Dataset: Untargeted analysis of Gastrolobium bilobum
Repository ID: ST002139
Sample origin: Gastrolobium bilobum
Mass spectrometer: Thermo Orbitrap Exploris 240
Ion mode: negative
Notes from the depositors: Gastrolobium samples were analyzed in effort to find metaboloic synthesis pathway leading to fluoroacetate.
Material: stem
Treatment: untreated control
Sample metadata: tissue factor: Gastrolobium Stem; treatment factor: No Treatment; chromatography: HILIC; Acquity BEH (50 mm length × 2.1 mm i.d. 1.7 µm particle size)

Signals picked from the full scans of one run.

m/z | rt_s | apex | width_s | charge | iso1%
134.8946 | 208 | 3.7e5 | 2 | - | -
133.0142 | 208 | 6.1e4 | 13 | - | -
215.8768 | 208 | 1.2e5 | 7 | - | -
173.9262 | 208 | 3.5e5 | 13 | - | -
134.8946 | 209 | 4.6e5 | 1 | - | -
129.9364 | 209 | 1.7e5 | 10 | - | -
367.9065 | 209 | 5.5e4 | 16 | - | -
194.9058 | 209 | 3.6e5 | 9 | - | -
165.8945 | 209 | 5.2e4 | 3 | - | -
328.9038 | 209 | 1.0e5 | 13 | - | -
134.8946 | 210 | 5.9e5 | 2 | - | -
252.9034 | 210 | 6.7e4 | 8 | - | -
91.0000 | 211 | 3.6e5 | 2 | - | -
318.7373 | 211 | 7.1e4 | 8 | - | -
316.7392 | 211 | 1.5e5 | 9 | - | -
80.0016 | 211 | 6.7e4 | 1 | - | -
330.8987 | 211 | 5.8e4 | 9 | - | -
171.8315 | 211 | 1.6e5 | 12 | - | -
169.8340 | 211 | 3.2e5 | 12 | - | -
167.8367 | 211 | 2.7e5 | 12 | - | -
221.9029 | 212 | 6.4e4 | 4 | - | -
191.8579 | 212 | 5.6e4 | 5 | - | -
174.8872 | 212 | 6.1e4 | 7 | - | -
96.0203 | 212 | 5.0e4 | 2 | - | -
218.8765 | 212 | 1.0e5 | 8 | - | -
259.8162 | 212 | 5.7e4 | 8 | - | -
153.8686 | 212 | 1.9e5 | 7 | - | -
280.8984 | 212 | 5.4e4 | 6 | - | -
115.9207 | 213 | 3.2e5 | 5 | - | -
255.8222 | 213 | 1.7e5 | 9 | - | -
189.8614 | 213 | 7.4e4 | 6 | - | -
99.9257 | 213 | 9.6e4 | 2 | - | -
100.9380 | 213 | 5.1e4 | 2 | - | -
277.9064 | 213 | 5.2e4 | 10 | - | -
316.9092 | 213 | 7.9e4 | 5 | - | -
216.8804 | 213 | 1.6e5 | 8 | - | -
256.8463 | 213 | 1.1e5 | 10 | - | -
201.9061 | 213 | 2.6e5 | 9 | - | -
257.8191 | 213 | 1.6e5 | 9 | - | -
184.9158 | 213 | 9.2e4 | 10 | - | -
119.9243 | 213 | 4.7e4 | 7 | - | -
155.8657 | 213 | 1.2e5 | 8 | - | -
68.9958 | 213 | 9.4e4 | 4 | - | -
247.8923 | 213 | 5.8e4 | 5 | - | -
173.8288 | 214 | 5.2e4 | 7 | - | -
245.8948 | 214 | 3.0e5 | 9 | - | -
197.8080 | 214 | 1.2e5 | 8 | - | -
160.9355 | 214 | 7.4e4 | 11 | - | -
144.9309 | 214 | 5.4e4 | 2 | - | -
195.8109 | 215 | 8.4e4 | 7 | - | -
199.8050 | 215 | 6.7e4 | 6 | - | -
144.9310 | 215 | 5.1e4 | 1 | - | -
144.9158 | 215 | 5.8e4 | 2 | - | -
182.9001 | 215 | 4.9e4 | 5 | - | -
99.9259 | 215 | 1.0e5 | 3 | - | -
91.0242 | 215 | 4.5e4 | 4 | - | -
227.0592 | 216 | 6.0e4 | 1 | - | -
144.9160 | 216 | 5.5e4 | 3 | - | -
100.9289 | 216 | 6.1e4 | 1 | - | -
130.9396 | 216 | 4.7e4 | 3 | - | -
359.8450 | 216 | 5.0e4 | 1 | - | -
234.7906 | 217 | 4.6e4 | 4 | - | -
227.0552 | 217 | 6.5e4 | 4 | - | -
100.9291 | 217 | 5.6e4 | 2 | - | -
100.9380 | 217 | 7.2e4 | 4 | - | -
144.9309 | 217 | 6.5e4 | 2 | - | -
408.8467 | 217 | 4.8e4 | 10 | - | -
144.9158 | 218 | 6.1e4 | 1 | - | -
68.9958 | 218 | 8.9e4 | 2 | - | -
89.0244 | 218 | 4.2e5 | 5 | - | -
115.9207 | 219 | 4.6e5 | 3 | - | -
115.9207 | 219 | 4.3e5 | 1 | - | -
68.0016 | 220 | 1.5e5 | 1 | - | -
98.9391 | 220 | 4.3e5 | 11 | - | -
144.9157 | 220 | 6.1e4 | 1 | - | -
158.9755 | 221 | 4.8e4 | 15 | - | -
117.9287 | 221 | 1.8e5 | 12 | - | -
68.9958 | 221 | 8.2e4 | 4 | - | -
91.0111 | 221 | 5.3e4 | 6 | - | -
390.8421 | 221 | 5.1e4 | 2 | - | -
200.8523 | 221 | 5.1e4 | 5 | - | -
308.7503 | 221 | 4.7e4 | 13 | - | -
115.9207 | 221 | 4.7e5 | 2 | - | -
227.0587 | 222 | 6.7e4 | 3 | - | -
200.8520 | 222 | 4.8e4 | 3 | - | -
100.9373 | 222 | 4.6e4 | 3 | - | -
227.0551 | 222 | 6.1e4 | 2 | - | -
91.0113 | 223 | 5.0e4 | 4 | - | -
144.9159 | 223 | 7.6e4 | 4 | - | -
227.0589 | 223 | 6.5e4 | 4 | - | -
227.0527 | 224 | 4.9e4 | 4 | - | -
115.9207 | 224 | 4.4e5 | 1 | - | -
142.9290 | 225 | 4.8e5 | 14 | - | -
183.8563 | 225 | 4.5e4 | 1 | - | -
100.9290 | 226 | 7.8e4 | 1 | - | -
130.9397 | 227 | 8.7e4 | 11 | - | -
91.0106 | 227 | 7.2e4 | 1 | - | -
